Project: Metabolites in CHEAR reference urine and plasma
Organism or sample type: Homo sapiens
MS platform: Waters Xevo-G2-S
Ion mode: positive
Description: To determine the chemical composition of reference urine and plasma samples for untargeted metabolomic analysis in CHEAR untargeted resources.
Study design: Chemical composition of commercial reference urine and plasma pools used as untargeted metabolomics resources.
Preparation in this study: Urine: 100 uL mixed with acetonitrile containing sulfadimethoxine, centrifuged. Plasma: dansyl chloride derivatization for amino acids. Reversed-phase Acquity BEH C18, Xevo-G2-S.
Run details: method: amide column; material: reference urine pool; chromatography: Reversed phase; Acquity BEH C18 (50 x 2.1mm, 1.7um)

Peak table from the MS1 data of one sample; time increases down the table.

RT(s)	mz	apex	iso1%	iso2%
163	985.131	2.6e2	-	-
164	412.620	1.1e3	-	-
164	989.156	6.2e2	-	-
164	340.687	4.8e2	-	-
166	114.073	4.5e2	-	-
170	316.776	1.3e3	-	-
170	666.522	1.3e3	-	-
170	840.403	9.7e2	-	-
170	784.476	7.1e2	-	-
170	902.355	6.7e2	-	-
170	196.863	6.5e2	-	-
170	198.861	5.7e2	-	-
170	1018.261	4.8e2	-	-
170	668.552	4.4e2	-	-
171	960.324	1.5e3	-	-
171	780.472	1.3e3	-	-
171	548.615	1.2e3	-	-
171	900.364	1.1e3	-	-
171	722.491	1.0e3	-	-
171	778.454	1.0e3	-	-
171	1018.292	9.4e2	-	-
171	1134.201	7.9e2	-	-
171	666.552	7.5e2	-	-
171	720.493	7.4e2	-	-
171	662.509	5.5e2	-	-
171	1012.289	4.9e2	-	-
171	1192.159	4.6e2	-	-
172	428.701	1.1e3	-	-
172	80.947	9.1e2	-	-
172	1014.251	4.4e2	-	-
172	196.876	2.5e2	-	-
174	136.053	3.0e2	-	-
175	236.993	1.1e3	-	-
175	336.067	6.7e2	-	-
175	219.176	5.6e2	-	-
176	237.000	1.5e3	-	-
176	270.958	1.1e3	-	-
176	144.982	6.6e2	-	-
176	136.045	4.6e2	-	-
176	137.074	3.8e2	-	-
